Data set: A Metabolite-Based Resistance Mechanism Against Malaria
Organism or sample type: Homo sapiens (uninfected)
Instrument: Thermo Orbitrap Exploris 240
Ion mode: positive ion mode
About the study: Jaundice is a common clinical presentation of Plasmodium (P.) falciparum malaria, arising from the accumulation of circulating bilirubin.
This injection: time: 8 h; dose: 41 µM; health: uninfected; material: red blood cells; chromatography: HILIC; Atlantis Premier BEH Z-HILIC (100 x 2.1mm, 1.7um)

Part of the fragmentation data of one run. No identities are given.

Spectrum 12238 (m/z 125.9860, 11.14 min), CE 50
80.050 41
94.922 26
108.045 100

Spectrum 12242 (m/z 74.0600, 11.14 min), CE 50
46.065 100
74.060 6

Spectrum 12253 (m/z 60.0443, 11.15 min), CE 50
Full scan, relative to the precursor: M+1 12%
42.034 2
43.018 38
52.658 1
60.044 100

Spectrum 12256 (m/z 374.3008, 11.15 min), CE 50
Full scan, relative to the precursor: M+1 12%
56.368 88
95.610 99
108.696 78
144.609 88
202.874 95
239.367 100
254.683 75

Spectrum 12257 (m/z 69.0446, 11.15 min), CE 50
46.150 15
53.047 11
59.213 11
69.045 100

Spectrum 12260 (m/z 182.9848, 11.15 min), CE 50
45.583 75
50.187 78
67.922 81
76.317 71
77.627 75
83.585 92
86.139 75
94.142 90
113.964 100

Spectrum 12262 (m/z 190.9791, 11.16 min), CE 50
51.767 79
55.559 100
56.744 96
58.841 94
116.115 81
129.268 97
134.286 76
182.171 87

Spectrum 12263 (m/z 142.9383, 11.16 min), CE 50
55.054 15
72.081 47
100.112 100
128.013 10

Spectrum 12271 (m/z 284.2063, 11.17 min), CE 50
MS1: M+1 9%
70.678 87
119.570 100
195.074 95

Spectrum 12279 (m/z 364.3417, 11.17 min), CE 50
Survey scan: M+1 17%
53.223 100
91.708 96
96.331 98

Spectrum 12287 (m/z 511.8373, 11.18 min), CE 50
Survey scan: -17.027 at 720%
62.894 100
72.034 87
248.805 88
378.047 86

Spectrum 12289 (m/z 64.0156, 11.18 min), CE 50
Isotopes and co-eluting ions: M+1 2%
45.525 100

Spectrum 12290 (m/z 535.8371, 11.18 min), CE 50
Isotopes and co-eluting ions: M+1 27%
59.131 91
93.500 87
265.346 89
281.606 94
441.925 100

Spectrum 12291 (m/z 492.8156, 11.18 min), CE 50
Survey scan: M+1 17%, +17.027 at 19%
86.277 96
91.029 93
289.970 97
381.672 100

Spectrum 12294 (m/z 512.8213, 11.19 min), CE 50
72.559 83
73.804 99
121.599 87
128.389 100
131.832 85

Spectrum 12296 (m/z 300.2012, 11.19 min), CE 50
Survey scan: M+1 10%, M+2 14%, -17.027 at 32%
52.181 100
56.481 84
73.266 83

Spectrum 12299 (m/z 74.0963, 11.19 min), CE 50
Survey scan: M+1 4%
46.065 11
74.096 100

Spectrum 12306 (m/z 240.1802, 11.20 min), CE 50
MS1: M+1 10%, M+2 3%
83.441 100
119.350 98
135.516 92
163.025 85
164.903 95

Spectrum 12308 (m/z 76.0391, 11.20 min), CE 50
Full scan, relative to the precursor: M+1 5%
41.272 100
50.803 87

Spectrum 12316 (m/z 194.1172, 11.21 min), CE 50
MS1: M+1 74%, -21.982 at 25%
58.065 29
107.050 16
135.044 100
160.980 6
194.118 55

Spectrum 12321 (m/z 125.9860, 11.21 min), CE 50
46.718 44
49.704 34
52.600 31
59.151 34
63.142 33
84.960 38
102.654 43
108.045 100

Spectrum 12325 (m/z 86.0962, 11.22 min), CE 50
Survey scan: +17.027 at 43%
54.735 29
86.096 100

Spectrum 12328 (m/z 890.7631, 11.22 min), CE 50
103.863 23
110.071 100
129.103 31
137.169 21
216.785 22
320.988 20
600.599 21

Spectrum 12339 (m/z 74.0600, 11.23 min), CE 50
46.065 100
74.060 6

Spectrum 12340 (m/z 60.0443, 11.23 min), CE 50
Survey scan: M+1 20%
42.034 3
43.018 39
50.516 1
56.899 1
60.044 100

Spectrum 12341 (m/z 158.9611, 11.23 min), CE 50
43.108 75
65.160 72
72.081 100
75.803 72
103.279 71

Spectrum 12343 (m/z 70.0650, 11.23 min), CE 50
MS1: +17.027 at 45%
70.065 100

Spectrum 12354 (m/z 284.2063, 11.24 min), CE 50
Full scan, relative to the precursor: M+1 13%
56.333 86
75.827 96
78.708 78
84.584 100
88.860 87
94.766 80
142.353 91

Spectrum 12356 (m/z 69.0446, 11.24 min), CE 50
48.903 14
69.045 100

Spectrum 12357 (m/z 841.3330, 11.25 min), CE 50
440.151 92
450.977 95
452.434 90
452.726 100
502.231 85
539.905 85
621.893 85
652.326 95
699.286 90
836.317 92

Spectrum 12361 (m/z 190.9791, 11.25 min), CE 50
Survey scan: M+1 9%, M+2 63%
79.684 92
81.786 91
108.606 100
111.529 98

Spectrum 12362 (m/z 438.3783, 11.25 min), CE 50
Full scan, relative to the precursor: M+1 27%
94.500 95
114.266 80
216.570 83
236.588 97
249.112 81
290.492 100
322.174 86

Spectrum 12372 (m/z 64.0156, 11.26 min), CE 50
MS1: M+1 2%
46.840 88
48.350 100
49.178 99

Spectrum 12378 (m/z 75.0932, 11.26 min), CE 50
46.065 84
47.068 100

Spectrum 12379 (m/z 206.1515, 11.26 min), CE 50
49.591 38
84.081 82
97.648 45
127.686 42
206.153 100

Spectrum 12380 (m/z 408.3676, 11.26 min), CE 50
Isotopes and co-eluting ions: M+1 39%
113.891 100
166.026 85
220.919 92
336.726 98

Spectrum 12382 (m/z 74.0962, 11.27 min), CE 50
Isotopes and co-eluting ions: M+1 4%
46.065 10
74.096 100

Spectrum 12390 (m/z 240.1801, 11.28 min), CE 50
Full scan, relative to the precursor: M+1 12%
50.948 88
79.564 100
97.644 96

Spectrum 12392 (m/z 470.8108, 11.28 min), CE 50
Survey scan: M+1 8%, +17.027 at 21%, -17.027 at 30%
138.201 78
392.864 100

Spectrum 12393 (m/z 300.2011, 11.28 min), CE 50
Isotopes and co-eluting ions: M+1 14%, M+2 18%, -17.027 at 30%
50.469 92
65.631 79
73.735 90
148.882 80
184.663 88
285.500 100

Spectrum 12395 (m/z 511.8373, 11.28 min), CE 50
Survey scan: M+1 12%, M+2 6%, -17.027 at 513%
69.918 96
98.008 84
112.020 96
242.823 100
360.266 95

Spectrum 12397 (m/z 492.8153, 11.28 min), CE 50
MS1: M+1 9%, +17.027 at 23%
65.470 87
92.343 89
92.723 77
114.023 90
133.323 100
169.939 87
170.314 81
191.174 79

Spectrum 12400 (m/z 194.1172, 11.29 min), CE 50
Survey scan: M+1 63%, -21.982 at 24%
54.010 5
58.065 26
107.049 18
135.044 100
194.117 46

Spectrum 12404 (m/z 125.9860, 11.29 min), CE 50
56.858 35
66.718 33
68.642 32
70.675 32
108.045 100

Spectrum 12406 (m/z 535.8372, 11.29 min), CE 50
70.894 100
83.877 97
166.225 95

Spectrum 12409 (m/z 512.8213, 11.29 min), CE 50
72.084 83
216.780 84
226.235 79
270.139 100

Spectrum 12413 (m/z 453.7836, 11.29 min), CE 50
94.200 83
116.513 79
132.275 89
285.032 85
392.338 100
441.475 90

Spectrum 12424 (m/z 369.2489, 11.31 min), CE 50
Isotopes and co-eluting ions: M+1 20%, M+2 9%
58.065 100
84.081 61
104.084 40
173.095 42
369.251 70

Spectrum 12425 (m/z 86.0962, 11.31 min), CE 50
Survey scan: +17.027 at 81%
86.060 32
86.097 100

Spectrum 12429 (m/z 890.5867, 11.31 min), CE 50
436.704 86
602.508 100

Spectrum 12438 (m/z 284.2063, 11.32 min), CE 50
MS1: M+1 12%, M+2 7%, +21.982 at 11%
61.917 88
67.941 96
75.007 92
89.060 92
95.076 94
130.079 89
150.006 92
197.887 100
232.139 88
278.349 89

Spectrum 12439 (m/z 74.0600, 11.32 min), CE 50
46.065 100
74.060 7

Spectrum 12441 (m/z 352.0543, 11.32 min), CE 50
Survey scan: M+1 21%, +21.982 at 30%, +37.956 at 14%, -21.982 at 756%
65.195 89
75.464 74
88.843 74
183.283 100
319.384 96

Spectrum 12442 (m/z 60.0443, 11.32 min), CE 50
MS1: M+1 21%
42.034 2
43.018 38
60.044 100

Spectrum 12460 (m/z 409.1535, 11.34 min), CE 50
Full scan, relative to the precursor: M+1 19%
71.166 92
105.747 100
113.140 90
139.584 99

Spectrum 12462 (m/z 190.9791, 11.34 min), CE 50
48.876 93
50.292 98
77.606 100
101.862 90
105.963 94

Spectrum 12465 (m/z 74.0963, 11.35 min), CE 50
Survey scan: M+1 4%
46.065 10
74.096 100

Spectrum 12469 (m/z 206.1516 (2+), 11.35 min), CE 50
58.065 36
60.081 10
70.065 22
73.554 6
84.081 40
111.464 6
177.030 5
206.152 100
239.109 5
241.155 14

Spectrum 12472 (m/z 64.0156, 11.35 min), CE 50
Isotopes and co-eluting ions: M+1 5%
44.546 95
48.136 100
51.078 100

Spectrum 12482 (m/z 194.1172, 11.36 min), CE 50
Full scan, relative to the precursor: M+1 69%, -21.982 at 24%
58.065 34
107.049 23
135.044 100
194.117 85

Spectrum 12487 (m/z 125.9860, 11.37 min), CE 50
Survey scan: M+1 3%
59.231 25
62.835 23
69.518 23
74.853 31
84.960 48
87.276 23
108.045 100
123.768 27

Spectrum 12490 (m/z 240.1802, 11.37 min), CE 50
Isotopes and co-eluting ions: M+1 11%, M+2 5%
51.786 84
52.850 100
57.682 96
79.373 94
98.238 98

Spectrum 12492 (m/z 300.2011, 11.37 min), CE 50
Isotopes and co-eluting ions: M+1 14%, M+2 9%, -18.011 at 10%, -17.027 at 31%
53.402 95
56.953 97
225.185 90
228.428 100
240.687 96

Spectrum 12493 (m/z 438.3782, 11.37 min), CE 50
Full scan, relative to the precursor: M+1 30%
57.033 76
74.003 75
89.060 100
424.089 84

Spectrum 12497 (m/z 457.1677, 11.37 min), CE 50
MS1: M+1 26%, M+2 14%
83.725 59
116.787 61
127.032 100
188.518 61
203.279 64
304.741 61
339.028 69

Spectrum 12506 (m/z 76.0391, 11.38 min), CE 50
47.737 88
67.644 100

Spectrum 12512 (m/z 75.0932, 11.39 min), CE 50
46.065 100
47.068 66
61.562 23

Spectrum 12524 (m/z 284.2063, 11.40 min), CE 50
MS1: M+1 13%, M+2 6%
53.338 73
61.975 81
65.635 100
89.221 82
249.711 93

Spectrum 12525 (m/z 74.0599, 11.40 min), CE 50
46.065 100
74.060 5

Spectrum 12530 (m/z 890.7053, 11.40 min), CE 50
526.921 100

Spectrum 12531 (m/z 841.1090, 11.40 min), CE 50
110.071 100
190.303 39
190.642 32
263.138 34
265.693 36

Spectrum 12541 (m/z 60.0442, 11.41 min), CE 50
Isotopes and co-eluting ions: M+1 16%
42.034 2
43.018 43
60.044 100

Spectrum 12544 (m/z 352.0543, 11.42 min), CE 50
67.668 97
148.732 96
199.082 93
242.556 100

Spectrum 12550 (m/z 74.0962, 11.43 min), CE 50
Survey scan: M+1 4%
46.065 11
74.096 100

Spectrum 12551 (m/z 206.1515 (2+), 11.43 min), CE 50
58.065 33
60.081 12
70.065 21
84.081 41
128.107 6
138.091 5
161.628 3
184.157 5
206.152 100
241.155 11

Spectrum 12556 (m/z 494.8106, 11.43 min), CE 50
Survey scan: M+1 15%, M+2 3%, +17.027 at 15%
88.637 100
150.002 94
454.736 95

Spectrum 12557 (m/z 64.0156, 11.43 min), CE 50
40.087 72
42.463 81
50.651 100
57.349 81
61.915 76

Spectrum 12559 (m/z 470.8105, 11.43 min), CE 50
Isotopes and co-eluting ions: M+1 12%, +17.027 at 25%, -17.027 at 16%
58.382 61
119.335 74
154.775 73
182.284 65
228.427 100
381.869 66

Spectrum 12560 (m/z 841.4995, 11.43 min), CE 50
841.231 76
1492.777 77
1967.733 89
2304.911 85
4310.121 100

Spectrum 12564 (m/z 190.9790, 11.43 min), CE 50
43.339 83
47.298 75
48.523 79
56.375 94
58.816 75
66.098 83
105.963 100
152.149 76
168.392 82

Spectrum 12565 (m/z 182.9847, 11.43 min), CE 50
63.129 80
113.964 100
163.413 74

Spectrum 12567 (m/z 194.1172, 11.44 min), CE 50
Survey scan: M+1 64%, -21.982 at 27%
58.065 29
107.049 22
135.044 100
194.117 77

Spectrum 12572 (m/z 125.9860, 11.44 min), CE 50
41.353 28
43.515 21
47.523 22
71.676 22
84.959 30
108.045 100
109.472 24

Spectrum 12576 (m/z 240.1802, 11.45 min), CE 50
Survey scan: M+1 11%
54.090 87
86.981 100
95.796 91
157.517 92
195.336 91
202.511 100

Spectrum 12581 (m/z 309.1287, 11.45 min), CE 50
59.049 94
65.098 57
76.021 60
84.044 100
289.131 48

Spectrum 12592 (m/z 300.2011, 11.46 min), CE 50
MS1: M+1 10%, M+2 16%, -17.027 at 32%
56.886 87
58.246 85
64.076 82
65.844 90
94.136 90
132.528 90
134.473 85
134.880 80
265.296 100

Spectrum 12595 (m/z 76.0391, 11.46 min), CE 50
40.342 100
49.239 79
51.161 87
70.577 82

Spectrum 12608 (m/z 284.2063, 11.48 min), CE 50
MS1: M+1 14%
85.019 70
95.177 88
228.423 100

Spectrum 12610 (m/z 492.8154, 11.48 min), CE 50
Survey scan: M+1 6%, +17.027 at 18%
115.175 80
134.898 90
165.730 100
217.003 83
416.330 95

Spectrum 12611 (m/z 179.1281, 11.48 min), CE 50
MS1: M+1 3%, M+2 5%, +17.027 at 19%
45.935 60
70.065 79
78.544 61
80.541 70
82.240 63
84.081 100
93.640 62

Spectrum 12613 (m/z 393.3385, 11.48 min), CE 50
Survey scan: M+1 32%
62.879 24
141.078 24
146.393 23
322.254 100
348.414 23

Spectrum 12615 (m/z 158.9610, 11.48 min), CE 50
80.331 42
90.554 46
131.118 100
138.191 46

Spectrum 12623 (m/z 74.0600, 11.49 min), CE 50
46.065 100
74.060 5

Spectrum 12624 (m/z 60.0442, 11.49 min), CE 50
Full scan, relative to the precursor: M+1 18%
42.034 2
43.018 33
60.044 100

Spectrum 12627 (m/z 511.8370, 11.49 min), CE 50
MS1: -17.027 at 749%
62.766 98
63.772 99
78.027 90
146.380 100

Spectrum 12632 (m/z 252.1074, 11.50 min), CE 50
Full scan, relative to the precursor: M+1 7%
99.127 100

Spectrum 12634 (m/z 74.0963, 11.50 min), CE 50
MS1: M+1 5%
46.065 11
74.096 100

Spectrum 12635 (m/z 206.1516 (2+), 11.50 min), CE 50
58.065 33
59.073 4
60.081 10
70.065 19
84.081 36
128.107 4
138.091 4
184.157 6
206.152 100
241.155 9

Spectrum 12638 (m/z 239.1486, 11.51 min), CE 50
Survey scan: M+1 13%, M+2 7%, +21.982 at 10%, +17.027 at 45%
50.760 34
60.174 32
68.463 30
84.080 33
88.553 29
89.060 100
95.331 32
235.727 31

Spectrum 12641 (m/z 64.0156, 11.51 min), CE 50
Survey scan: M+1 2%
40.962 85
41.391 87
42.170 94
43.174 86
44.936 100
48.146 84
49.448 81
53.836 85
60.651 87
61.137 89
